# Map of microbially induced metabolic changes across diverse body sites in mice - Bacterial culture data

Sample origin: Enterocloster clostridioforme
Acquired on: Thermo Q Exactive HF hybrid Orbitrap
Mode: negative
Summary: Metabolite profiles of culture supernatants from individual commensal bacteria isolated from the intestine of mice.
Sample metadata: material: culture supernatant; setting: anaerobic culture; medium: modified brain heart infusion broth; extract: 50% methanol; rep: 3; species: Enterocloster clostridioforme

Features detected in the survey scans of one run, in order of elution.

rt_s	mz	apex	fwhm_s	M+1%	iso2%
445	452.014	1.8e4	5	-	-
445	397.068	1.5e4	5	-	-
445	533.158	1.4e4	5	-	-
445	451.108	1.4e4	4	-	-
445	347.977	1.3e4	5	-	-
445	306.011	1.2e4	5	-	-
445	405.102	1.1e4	4	-	-
445	699.318	1.0e4	4	-	-
445	119.975	1.0e4	13	-	-
445	240.021	9.1e3	5	-	-
445	338.022	9.1e3	5	-	-
446	325.995	5.2e4	5	8	11
446	153.031	2.3e4	3	-	-
446	142.981	2.0e4	7	-	-
446	103.003	1.7e4	19	-	-
446	560.273	1.5e4	9	26	-
447	388.147	1.5e4	5	19	-
447	348.158	1.3e4	8	-	-
447	83.025	1.1e4	49	-	-
447	192.077	9.9e3	29	-	-
447	269.110	2.0e4	5	-	-
447	401.239	1.3e4	6	-	-
447	518.263	9.9e3	3	-	-
448	398.189	3.5e4	9	20	-
448	350.170	2.3e4	5	23	-
448	184.072	2.0e4	5	-	-
448	286.103	2.0e4	5	-	-
448	297.144	1.2e4	4	-	-
448	249.098	1.2e4	6	-	-
449	286.176	5.0e4	12	14	-
449	213.123	4.5e4	12	-	-
449	595.271	2.7e4	6	32	-
449	587.266	2.2e4	5	-	-
449	545.280	1.6e4	8	29	-
449	387.113	1.1e4	9	-	-
449	215.055	1.1e4	12	-	-
450	369.224	1.3e4	5	-	-
450	240.098	1.0e4	4	-	-
450	288.122	9.8e3	5	-	-
450	102.948	8.2e4	11	-	-
450	112.963	3.7e4	10	-	-
450	84.009	1.8e4	16	-	-
451	136.862	3.9e4	25	-	-
451	153.031	2.8e4	4	-	-
451	68.014	1.0e4	21	-	-
452	331.103	7.9e4	2	25	11
452	134.865	6.2e4	10	-	-
452	135.970	4.1e4	67	-	-
452	98.971	3.7e4	23	-	-
452	144.977	1.2e4	24	-	-
452	123.911	9.9e3	24	-	-
453	373.004	6.5e4	2	12	-
453	111.020	3.3e4	4	-	-
453	245.095	1.7e4	8	-	-
453	457.192	1.5e4	5	29	-
453	394.985	1.3e4	3	-	-
453	364.186	1.2e4	9	-	-
453	362.874	9.4e3	32	-	-
454	166.053	8.7e4	67	-	-
454	284.098	5.2e4	56	9	-
454	372.212	3.8e4	8	17	-
454	235.108	2.9e4	4	16	-
454	304.132	2.6e4	4	-	-
454	585.301	1.2e4	6	31	-
454	298.176	2.2e4	5	-	-
454	554.231	1.7e4	5	-	-
454	344.181	1.4e4	5	-	-
454	181.072	1.1e4	4	-	-
455	291.145	5.2e4	4	15	-
455	337.150	4.2e4	4	14	-
455	396.031	2.0e4	4	-	-
455	210.124	1.8e4	5	-	-
456	249.807	5.6e4	9	-	-
456	749.348	3.4e4	26	-	-
456	112.977	9.3e3	9	-	-
457	193.072	4.7e4	4	-	-
457	452.921	3.7e4	13	11	-
457	520.908	2.2e4	11	-	-
457	488.059	9.9e3	13	-	-
457	317.950	9.7e3	14	-	-
457	561.276	4.4e4	3	-	-
457	400.907	2.3e4	14	-	-
457	468.894	1.6e4	17	-	-
457	249.962	1.5e4	16	-	-
457	113.989	1.0e4	14	-	-
457	572.273	9.7e3	3	-	-
458	384.933	7.0e4	14	-	-
458	210.087	5.4e4	5	8	-
458	409.244	1.8e4	8	30	-
458	429.233	1.0e4	5	-	-
459	114.989	8.3e4	21	-	-
459	112.963	6.2e4	6	-	-
459	113.008	3.7e4	4	-	-
459	123.911	1.7e4	6	-	-
459	611.265	9.4e3	4	-	-
460	272.160	7.2e4	5	12	-
460	113.007	6.1e4	5	-	-
460	628.261	3.6e4	5	33	-
460	340.147	1.0e4	5	-	-
460	516.247	8.2e4	5	25	6
